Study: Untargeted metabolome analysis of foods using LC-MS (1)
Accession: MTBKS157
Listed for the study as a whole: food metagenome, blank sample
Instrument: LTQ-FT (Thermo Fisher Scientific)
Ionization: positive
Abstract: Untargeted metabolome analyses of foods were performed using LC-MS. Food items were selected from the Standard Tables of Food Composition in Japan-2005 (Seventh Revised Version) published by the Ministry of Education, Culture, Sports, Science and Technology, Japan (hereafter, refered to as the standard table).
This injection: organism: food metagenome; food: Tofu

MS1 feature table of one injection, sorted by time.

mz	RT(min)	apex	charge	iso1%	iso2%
327.985	9.95	3.7e4	-	-	-
458.966	9.95	3.6e4	2	87	-
811.387	9.95	3.5e4	-	-	-
639.417	9.95	3.5e4	2	87	-
539.434	9.95	3.4e4	-	-	-
783.891	9.95	3.3e4	-	-	-
695.904	9.95	3.2e4	-	-	-
872.873	9.95	3.1e4	-	-	-
816.218	9.95	3.1e4	-	-	-
749.419	9.95	3.0e4	-	-	-
502.956	9.95	3.0e4	-	-	-
564.275	9.95	3.0e4	-	-	-
600.267	9.95	2.8e4	-	-	-
823.880	9.95	2.7e4	-	-	-
682.573	9.95	2.7e4	3	174	-
481.776	9.95	2.6e4	-	-	-
449.378	9.95	2.6e4	-	-	-
546.450	9.95	2.4e4	-	-	-
352.002	9.95	2.4e4	-	-	-
747.861	9.95	2.3e4	-	-	-
709.906	9.98	1.1e5	-	-	-
748.639	9.98	9.6e4	-	-	-
675.748	9.98	9.0e4	-	-	-
582.894	9.98	7.3e4	-	-	-
481.132	9.98	6.8e4	-	-	-
674.480	9.98	6.5e4	-	-	-
151.035	9.98	6.4e4	-	-	-
845.074	9.98	6.0e4	-	-	-
751.770	9.98	5.5e4	-	-	-
740.899	9.98	5.4e4	-	-	-
583.895	9.98	5.3e4	-	-	-
920.711	9.98	5.2e4	-	-	-
283.026	9.98	5.1e4	-	-	-
653.414	9.98	4.8e4	-	-	-
672.243	9.98	4.8e4	3	90	-
460.373	9.98	4.5e4	-	-	-
561.631	9.98	4.4e4	-	-	-
491.941	9.98	4.3e4	-	-	-
854.877	9.98	4.1e4	-	-	-
565.930	9.98	3.9e4	-	-	-
480.168	9.98	3.8e4	-	-	-
748.565	9.98	3.8e4	3	122	-
617.438	9.98	3.8e4	-	-	-
458.465	9.98	3.7e4	-	-	-
520.714	9.98	3.7e4	-	-	-
711.403	9.98	3.7e4	1	71	-
776.894	9.98	3.7e4	-	-	-
663.246	9.98	3.5e4	-	-	-
901.869	9.98	3.5e4	-	-	-
967.861	9.98	3.4e4	-	-	-
750.985	9.98	3.4e4	-	-	-
732.416	9.98	3.2e4	-	-	-
666.911	9.98	2.8e4	-	-	-
700.906	9.98	2.8e4	-	-	-
380.993	9.98	2.7e4	-	-	-
615.439	9.98	2.7e4	-	-	-
714.900	9.98	2.5e4	-	-	-
881.875	9.98	2.4e4	-	-	-
671.910	9.98	2.4e4	-	-	-
616.939	9.98	2.4e4	-	-	-
501.959	9.98	2.2e4	-	-	-
448.537	9.98	2.1e4	-	-	-
562.070	10.01	1.1e5	-	-	-
789.172	10.01	1.1e5	-	-	-
747.084	10.01	1.0e5	-	-	-
673.217	10.01	9.3e4	-	-	-
519.210	10.01	9.0e4	-	-	-
1122.353	10.01	8.7e4	-	-	-
424.949	10.01	8.3e4	-	-	-
690.517	10.01	6.0e4	-	-	-
824.885	10.01	6.0e4	1	60	62
671.959	10.01	5.5e4	-	-	-
768.894	10.01	5.2e4	1	69	-
483.071	10.01	5.0e4	-	-	-
584.891	10.01	5.0e4	-	-	-
197.040	10.01	4.9e4	-	-	-
667.913	10.01	4.7e4	2	74	-
767.895	10.01	4.6e4	-	-	-
595.924	10.01	4.5e4	-	-	-
1129.403	10.01	4.4e4	-	-	-
450.504	10.01	4.3e4	-	-	-
624.919	10.01	4.2e4	-	-	-
789.145	10.01	3.9e4	-	-	-
445.966	10.01	3.8e4	-	-	-
573.445	10.01	3.7e4	-	-	-
1118.859	10.01	3.7e4	-	-	-
519.585	10.01	3.5e4	-	-	-
444.968	10.01	3.4e4	-	-	-
674.927	10.01	3.4e4	2	81	-
265.009	10.01	3.2e4	-	-	-
564.718	10.01	3.0e4	-	-	-
632.934	10.01	2.9e4	-	-	-
450.786	10.01	2.9e4	-	-	-
387.477	10.01	2.9e4	-	-	-
517.591	10.01	2.8e4	-	-	-
673.428	10.01	2.8e4	-	-	-
355.980	10.01	2.7e4	-	-	-
932.863	10.01	2.7e4	-	-	-
495.941	10.01	2.7e4	-	-	-
492.976	10.01	2.5e4	-	-	-
